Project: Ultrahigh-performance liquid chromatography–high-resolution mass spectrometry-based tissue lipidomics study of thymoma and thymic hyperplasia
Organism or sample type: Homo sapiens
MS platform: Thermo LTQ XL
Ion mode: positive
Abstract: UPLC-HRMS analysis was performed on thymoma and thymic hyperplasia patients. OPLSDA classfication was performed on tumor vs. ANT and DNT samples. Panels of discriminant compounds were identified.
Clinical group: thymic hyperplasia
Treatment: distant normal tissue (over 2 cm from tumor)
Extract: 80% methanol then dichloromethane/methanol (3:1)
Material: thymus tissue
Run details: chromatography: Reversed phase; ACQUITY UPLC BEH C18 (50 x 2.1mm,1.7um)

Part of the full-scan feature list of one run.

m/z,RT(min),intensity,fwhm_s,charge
182.165,5.53,1.2e4,42,-
195.645,5.53,8.8e3,15,-
782.606,5.54,3.9e4,16,1
782.541,5.54,3.5e4,7,1
782.533,5.54,2.7e4,13,-
756.590,5.54,2.0e4,24,1
782.642,5.54,1.6e4,14,1
782.521,5.54,1.4e4,10,-
782.497,5.54,1.3e4,16,1
200.114,5.54,1.2e4,15,-
782.663,5.54,8.0e3,14,1
385.343,5.54,7.6e3,24,-
111.091,5.56,5.8e4,48,-
782.597,5.56,3.5e4,10,1
457.436,5.56,2.5e4,41,-
756.536,5.56,2.3e4,19,-
756.581,5.56,1.8e4,10,1
429.396,5.56,1.7e4,18,-
384.337,5.56,1.6e4,16,-
429.416,5.56,1.2e4,10,-
782.510,5.56,1.1e4,19,1
782.630,5.56,9.8e3,9,1
782.621,5.57,1.8e4,16,1
324.217,5.57,8.1e3,31,-
768.554,5.59,7.2e4,14,1
852.559,5.59,4.9e4,18,1
715.575,5.59,4.6e4,15,1
765.526,5.59,3.8e4,16,1
834.590,5.59,1.6e4,16,-
198.238,5.59,1.5e4,7,-
804.551,5.59,1.0e4,16,-
788.541,5.59,9.2e3,14,-
722.511,5.59,8.7e3,10,-
734.496,5.59,8.0e3,14,1
410.435,5.61,2.6e4,19,1
718.538,5.61,1.8e4,22,1
100.288,5.61,1.7e4,10,-
928.589,5.61,1.0e4,18,1
138.055,5.62,4.6e4,69,-
443.420,5.62,7.5e3,32,-
756.600,5.64,1.0e4,16,1
624.417,5.64,9.6e3,13,1
384.363,5.64,9.3e3,16,-
783.620,5.64,8.6e3,8,-
539.166,5.65,8.9e3,8,-
738.507,5.67,2.7e4,14,1
785.514,5.67,1.0e4,16,-
714.542,5.67,7.6e3,24,-
427.389,5.69,1.5e4,43,-
734.578,5.70,1.5e4,14,-
429.391,5.70,1.4e4,22,-
756.580,5.70,1.3e4,11,-
810.527,5.72,2.5e4,23,-
784.511,5.72,1.9e4,20,-
794.568,5.72,1.6e4,19,1
652.448,5.72,1.1e4,13,-
783.610,5.72,7.8e3,7,-
822.599,5.75,3.0e4,14,1
631.496,5.75,2.1e4,14,1
1192.804,5.75,1.5e4,12,-
1040.672,5.75,1.3e4,14,1
494.492,5.75,1.0e4,14,-
369.352,5.77,7.0e4,15,1
586.437,5.77,1.4e4,14,1
458.439,5.77,8.2e3,25,-
772.527,5.78,2.1e4,17,1
811.529,5.78,1.2e4,26,1
808.605,5.82,1.1e4,5,-
1193.805,5.82,8.8e3,13,-
878.618,5.85,3.1e4,13,1
714.506,5.86,2.8e4,15,1
200.117,5.88,1.1e4,13,-
790.574,5.90,6.2e4,16,-
765.562,5.90,4.7e4,14,1
1041.705,5.90,2.3e4,12,1
384.336,5.90,1.8e4,22,1
708.510,5.90,9.0e3,23,-
1194.818,5.91,1.9e4,13,1
848.614,5.91,7.5e3,12,-
746.560,5.93,2.3e4,14,-
214.090,5.93,1.1e4,57,-
836.543,5.93,1.0e4,13,-
1026.683,5.94,2.6e4,12,1
384.337,5.94,1.3e4,12,-
691.575,5.94,1.2e4,11,1
770.569,5.96,6.0e4,18,-
103.111,5.96,3.4e4,153,-
722.511,5.96,2.5e4,14,-
791.577,5.96,2.2e4,20,-
810.591,5.96,1.9e4,17,-
807.554,5.96,1.6e4,7,1
809.570,5.96,1.2e4,14,-
122.125,5.96,1.2e4,4,-
430.373,5.96,7.7e3,6,-
200.118,5.98,9.8e3,5,-
858.600,5.99,5.2e4,13,1
429.397,5.99,2.0e4,6,-
806.602,5.99,1.7e4,13,-
806.542,5.99,1.3e4,14,-
429.418,5.99,1.3e4,14,-
338.332,5.99,1.0e4,5,-
771.571,6.01,2.4e4,24,1
904.592,6.01,1.4e4,7,1
429.392,6.01,9.6e3,7,-
786.528,6.02,4.0e4,18,-
443.395,6.02,9.9e3,36,-
792.589,6.04,3.9e4,22,-
767.686,6.04,1.6e4,17,1
701.568,6.04,1.0e4,13,-
492.477,6.04,9.6e3,7,-
890.573,6.06,1.5e4,10,1
750.562,6.07,1.3e4,19,-
841.523,6.09,1.4e4,5,-
703.508,6.10,5.1e4,19,1
705.603,6.10,2.3e4,22,-
384.338,6.10,1.4e4,8,-
704.714,6.10,1.1e4,19,-
800.468,6.10,8.6e3,13,-
704.329,6.10,8.2e3,14,-
703.651,6.12,5.0e4,16,1
703.499,6.12,4.7e4,14,1
722.546,6.12,3.9e4,14,2
703.415,6.12,2.2e4,16,1
704.443,6.12,1.6e4,9,-
703.894,6.12,1.6e4,13,2
705.545,6.12,1.4e4,10,-
703.301,6.12,1.2e4,12,1
715.059,6.12,1.1e4,21,-
703.845,6.12,1.1e4,14,2
703.263,6.12,1.0e4,16,-
707.598,6.12,8.2e3,6,-
773.538,6.13,6.9e4,16,-
703.356,6.13,1.8e4,17,3
685.566,6.13,1.7e4,23,1
703.816,6.13,1.6e4,17,2
703.790,6.13,1.5e4,17,2
703.837,6.13,1.5e4,15,2
771.549,6.13,1.4e4,6,1
703.954,6.13,1.3e4,8,3
703.315,6.13,1.1e4,17,1
742.560,6.13,1.1e4,7,-
703.280,6.13,1.1e4,14,-
788.528,6.13,1.0e4,20,-
704.094,6.13,9.5e3,15,3
703.868,6.13,9.4e3,13,3
704.812,6.13,9.4e3,6,-
702.576,6.13,8.7e3,17,2
703.291,6.13,8.5e3,6,-
703.936,6.13,7.6e3,18,-
704.740,6.13,7.5e3,15,-
715.551,6.15,3.8e4,16,2
371.265,6.15,2.9e4,16,2
707.556,6.15,2.7e4,18,-
176.022,6.15,2.0e4,14,-
703.364,6.15,1.8e4,12,3
703.886,6.15,1.1e4,14,-
703.976,6.15,1.1e4,9,3
391.778,6.15,1.0e4,16,-
704.028,6.15,9.2e3,9,3
704.774,6.15,9.1e3,11,-
703.229,6.15,9.0e3,8,1
1065.851,6.15,7.9e3,4,2
704.806,6.15,7.9e3,14,-
741.530,6.17,5.2e4,14,1
175.896,6.17,3.5e4,27,2
703.378,6.17,2.2e4,6,3
703.340,6.17,1.7e4,10,3
704.390,6.17,1.6e4,17,-
176.147,6.17,1.5e4,25,-
907.517,6.17,1.2e4,14,-
703.860,6.17,1.2e4,18,2
703.879,6.17,1.1e4,17,3
703.987,6.17,1.1e4,16,3
1073.831,6.17,1.1e4,13,1
709.545,6.17,1.0e4,21,-
705.495,6.17,9.7e3,7,2
703.170,6.17,9.7e3,11,1
703.921,6.17,9.1e3,16,3
728.519,6.17,8.7e3,14,-
704.247,6.17,8.7e3,7,2
705.520,6.17,8.4e3,10,2
743.577,6.17,7.9e3,12,-
703.710,6.18,2.8e4,19,-
703.459,6.18,2.7e4,19,3
1066.836,6.18,2.0e4,12,2
703.851,6.18,1.5e4,15,2
704.469,6.18,1.4e4,19,1
704.690,6.18,1.3e4,16,-
703.398,6.18,1.3e4,8,2
703.943,6.18,1.1e4,14,2
715.565,6.18,1.0e4,9,-
703.293,6.18,1.0e4,9,-
703.970,6.18,9.4e3,17,3
703.181,6.18,8.6e3,9,-
704.428,6.18,8.2e3,7,3
703.829,6.20,1.1e4,18,-
703.247,6.20,1.1e4,17,-
703.210,6.20,1.0e4,11,1
338.329,6.20,8.8e3,10,-
775.544,6.20,7.9e3,17,-
